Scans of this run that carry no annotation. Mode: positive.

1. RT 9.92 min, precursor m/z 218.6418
strong (>30%): 207.132 131.002 149.014 167.023
medium (5-30%): 217.103 112.994 97.099 111.117 216.133 132.004 134.996 98.974 139.113 195.180 125.092 158.058 217.140 137.131 208.132

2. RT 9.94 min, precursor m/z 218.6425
strong (>30%): 207.135 131.002 149.014
medium (5-30%): 217.113 209.131 167.023 198.827 109.101 207.106 216.138 217.087 95.084 182.792 112.993 198.126 121.106 135.115 181.155

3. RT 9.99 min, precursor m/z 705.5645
strong (>30%): 349.274 350.305
medium (5-30%): 379.285 350.281 184.075 351.286 351.306 380.287
weak (<5%): 703.579 349.213 353.264

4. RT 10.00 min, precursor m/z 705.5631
strong (>30%): 349.275 350.304 379.283
medium (5-30%): 184.074 703.581 380.288 351.313 349.214
weak (<5%): 352.311 703.472 703.435 351.257 702.456

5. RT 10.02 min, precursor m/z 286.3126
strong (>30%): 286.314
medium (5-30%): 85.100 121.101 261.894 113.060 81.070 182.167 250.196
weak (<5%): 245.972

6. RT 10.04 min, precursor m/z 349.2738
strong (>30%): 349.269 347.253
medium (5-30%): 347.337 261.213 287.111 131.093 149.073 175.109
weak (<5%): 333.237 347.105 219.088 347.182 340.235 243.075 337.199 199.089 148.081

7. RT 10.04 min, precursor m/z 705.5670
strong (>30%): 349.273 350.306 379.283
medium (5-30%): 350.280 351.306 184.074 703.579 353.266 380.292 705.562
weak (<5%): 377.263 347.254 379.202 703.437 702.487 702.413

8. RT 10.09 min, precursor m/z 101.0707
strong (>30%): 101.071 100.077

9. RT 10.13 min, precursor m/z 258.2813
strong (>30%): 258.283
medium (5-30%): 220.143 135.118 238.140 242.114 207.139 213.040 217.144 212.185 117.029 149.014 240.266 193.124 212.113 226.013 130.084 216.141 253.910 234.894

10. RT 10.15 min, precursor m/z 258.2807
strong (>30%): 258.282
medium (5-30%): 149.015 239.154 185.161 112.991 81.072 167.012 172.942 107.048 220.119

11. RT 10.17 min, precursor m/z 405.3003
strong (>30%): 405.300 171.141
medium (5-30%): 362.134 383.282 345.207 146.030 172.134 291.236 148.027 254.152 228.142 302.090
weak (<5%): 211.027 146.008 338.884 362.271 371.263 403.290 156.973 171.119 364.189 259.118 276.168 403.163 172.785 234.069 258.111 403.353 165.166 230.775 385.418 367.277 358.233

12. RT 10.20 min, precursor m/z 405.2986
strong (>30%): 405.298
medium (5-30%): 146.029 148.022 337.201 171.136 182.956 299.095 345.207 155.013 383.788 354.201 362.832 363.220 265.073 314.297 403.275 189.006 216.120 345.136 217.182 263.243
weak (<5%): 181.961 369.193 225.167 144.996 288.069 277.213 403.200 129.090 247.028 208.056

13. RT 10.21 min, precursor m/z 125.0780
strong (>30%): 125.076
medium (5-30%): 115.963 79.038 116.969

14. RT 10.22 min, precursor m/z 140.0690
strong (>30%): 140.068
medium (5-30%): 120.527

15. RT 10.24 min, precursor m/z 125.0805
strong (>30%): 116.976 115.030 108.043 106.028

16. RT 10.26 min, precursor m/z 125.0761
strong (>30%): 115.959 102.949 93.955

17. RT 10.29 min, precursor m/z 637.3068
strong (>30%): 637.307 581.244
medium (5-30%): 337.026 582.248 393.089 525.181
weak (<5%): 526.184 147.119 394.092 338.029 469.118 163.018 239.050

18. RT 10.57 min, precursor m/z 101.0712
strong (>30%): 100.075 101.071
medium (5-30%): 100.884

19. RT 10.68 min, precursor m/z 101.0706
strong (>30%): 101.072 100.074
medium (5-30%): 100.510

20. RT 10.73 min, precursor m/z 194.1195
strong (>30%): 194.121
medium (5-30%): 135.045 133.074 151.111
weak (<5%): 120.078

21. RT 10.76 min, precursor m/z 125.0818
strong (>30%): 125.084
medium (5-30%): 116.975

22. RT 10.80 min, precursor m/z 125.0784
strong (>30%): 115.965 122.024

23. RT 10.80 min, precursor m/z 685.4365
strong (>30%): 685.434
weak (<5%): 247.211 307.271 340.233 102.071 280.233 487.405 682.379 682.488 682.769 358.286 381.204 291.199 508.447 603.498 510.355 652.466 663.584 665.439 149.130 217.155 550.351 446.089 665.507 196.060 201.160 682.556 326.981 453.303 490.399 574.842 187.143 204.087 247.125 276.163 582.835

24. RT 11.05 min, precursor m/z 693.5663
strong (>30%): 693.568
medium (5-30%): 691.508 147.120 121.102
weak (<5%): 691.547 80.947 613.365 421.375 690.774 299.264 130.092 282.280 118.097 140.027 420.795 690.541 690.160 104.101 116.072 655.528 375.285 668.451 296.257 387.308 391.192 136.118 298.235 322.037 446.402 554.510 569.292 314.280 353.282 473.358 672.251 680.470

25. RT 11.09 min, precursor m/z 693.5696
strong (>30%): 693.564
medium (5-30%): 690.753
weak (<5%): 333.176 363.285 691.415 552.536 691.596 163.152 195.020 330.993 593.427 347.025 221.084 454.694 285.236 492.535 575.490 632.470 690.456 125.936 255.143 334.114 369.161 390.189 417.252 84.079 168.038 215.129 239.238 323.092 347.291 391.198 423.246 602.453 656.423 111.115

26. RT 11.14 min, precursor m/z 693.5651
strong (>30%): 693.563
weak (<5%): 691.515 536.245 590.516 127.135 253.224 155.091 690.545 425.402 689.543 155.107 656.421 231.207 271.217 307.262 353.262 146.096 185.076 301.183 314.289 606.129 594.164 179.104 265.267 343.121 353.283 165.093 302.217 508.351 615.445 105.069 184.077 330.168 355.271 438.361 162.978

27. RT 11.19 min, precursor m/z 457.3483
strong (>30%): 457.345 455.340
medium (5-30%): 240.271 298.252 313.212 116.054 299.260 232.146 194.122 140.108 86.097 226.967 385.269 437.348 308.121 313.272 308.333 323.001 133.974 344.815 388.061 132.107 189.126 340.263 343.214 444.258 448.835 134.045 215.953 388.251 414.159 411.814 220.109 241.114 150.053 255.211

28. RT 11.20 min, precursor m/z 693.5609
strong (>30%): 693.559
medium (5-30%): 471.385 115.038
weak (<5%): 536.465 690.531 382.312 353.264 385.253 386.162 349.314 690.779 266.241 354.253 184.075 327.203 503.406 243.210 691.619 299.266 557.002 691.909 563.299 374.284 550.521 219.102 315.286 416.267 564.312 679.459 490.510 560.639 674.430 252.202 314.999 355.282 356.223

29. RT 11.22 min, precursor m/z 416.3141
strong (>30%): 416.318
medium (5-30%): 83.088 127.112 271.101 399.358 188.907 357.286 405.788 138.086 364.314 414.251 287.070 149.107 153.055 184.075 296.045 379.353 414.140 340.366
weak (<5%): 367.083

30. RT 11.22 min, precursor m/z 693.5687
strong (>30%): 693.567
medium (5-30%): 691.411 690.456 691.495 690.575
weak (<5%): 159.116 135.118 212.154 535.336 689.461 128.949 182.971 353.267 607.419 632.481 171.079 675.494 253.061 401.336 527.480 595.421 217.038 198.150 314.275 373.283 383.149 482.317 498.438 115.036 337.171 429.245 656.319 691.581 118.085 590.321 185.016

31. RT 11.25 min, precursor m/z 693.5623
strong (>30%): 693.561
medium (5-30%): 367.318
weak (<5%): 691.475 691.398 601.509 690.462 356.269 363.286 158.070 353.264 373.268 173.139 355.254 289.167 351.248 369.328 601.553 406.965 634.505 690.523 614.416 551.333 358.286 674.370 347.247 448.878 633.487 331.267 649.061 191.137 690.388 691.594 137.095 162.091 380.286 593.328

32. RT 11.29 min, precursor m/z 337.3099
strong (>30%): 337.309
medium (5-30%): 298.302 142.133 98.067 208.053 111.079 163.042 321.287 283.173 335.285 185.149 135.118
weak (<5%): 275.273 321.208 299.315 322.164 253.144 293.274 185.206 280.106 233.105 259.129 335.217

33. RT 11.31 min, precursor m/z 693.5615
strong (>30%): 693.563
weak (<5%): 691.491 691.458 353.267 690.406 690.514 355.268 611.465 690.554 279.232 343.264 691.372 689.572 118.084 601.448 283.257 450.703 604.479 262.162 354.260 367.308 265.250 364.291 691.543 369.286 186.130 299.264 340.210 575.529 676.591 338.260 601.545 645.408 116.038 250.083 659.510

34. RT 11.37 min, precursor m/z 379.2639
strong (>30%): 379.267 377.302
medium (5-30%): 337.309 189.001 199.072 185.047 377.440 184.876 158.036 203.021 227.199 198.959 205.139
weak (<5%): 377.184

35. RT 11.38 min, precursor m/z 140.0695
strong (>30%): 140.071
medium (5-30%): 118.967 95.048 122.992 114.091 81.072

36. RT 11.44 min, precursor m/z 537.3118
strong (>30%): 537.312
medium (5-30%): 234.090
weak (<5%): 245.112 307.266 519.367 201.090 518.458 133.066 319.249 226.073 81.070 320.230 375.270 535.373 191.105 213.990 111.120 257.156 300.189 535.414 117.095 284.295 317.215 497.288 439.304 461.385 465.283 500.435 147.115 259.163 300.288 522.428 191.059 333.285 437.214 473.417

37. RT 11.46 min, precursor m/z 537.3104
strong (>30%): 537.306
medium (5-30%): 234.087 535.377 95.090 307.279 534.400 282.288 97.060 300.290 173.089 521.401 121.099 204.182 295.226 521.277 135.121 195.101 125.137 171.131 236.247 360.282 534.552 131.060 244.144 407.205 123.076 202.161 219.177 295.196 506.371 262.103 417.342 519.359 520.408 535.165
weak (<5%): 520.335

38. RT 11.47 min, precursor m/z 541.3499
strong (>30%): 541.353
medium (5-30%): 538.313 234.087 539.377 539.292 239.032 245.113 330.249 525.883
weak (<5%): 409.331 175.082 329.251 380.285 96.043 503.485 521.375 201.088 233.195 141.078 233.081 180.967 186.080 193.087 283.284 382.040 496.412 212.238 539.446 81.068 178.132 284.295 379.180 383.391 207.911 386.283 413.217

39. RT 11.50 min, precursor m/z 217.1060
strong (>30%): 217.103
medium (5-30%): 135.097 151.941 135.922 176.973 95.082 133.930 175.034 192.968 169.958

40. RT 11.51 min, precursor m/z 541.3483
strong (>30%): 541.352
medium (5-30%): 234.086 539.371 538.315 539.336 235.092 300.293 282.281 282.300
weak (<5%): 196.248 347.870 121.913 270.985 333.205 374.253 105.070 390.075 442.386 205.085 147.114 230.978 323.256 187.152 521.487 176.067 209.033 240.178 264.262 283.280 441.338 471.238 142.086 296.137 408.356 162.067 178.079

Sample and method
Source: Mus musculus
Instrument: maXis
Study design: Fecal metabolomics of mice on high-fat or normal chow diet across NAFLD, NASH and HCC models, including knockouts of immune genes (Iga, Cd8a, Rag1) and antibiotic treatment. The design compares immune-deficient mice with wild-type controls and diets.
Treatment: high-fat diet
Antibiotics: none
Extract: ethanol-water (9:1)
Material: feces
Time: 11 months
Method: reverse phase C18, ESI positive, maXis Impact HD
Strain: C57Bl/6
Health: SI, NASH, obese
Data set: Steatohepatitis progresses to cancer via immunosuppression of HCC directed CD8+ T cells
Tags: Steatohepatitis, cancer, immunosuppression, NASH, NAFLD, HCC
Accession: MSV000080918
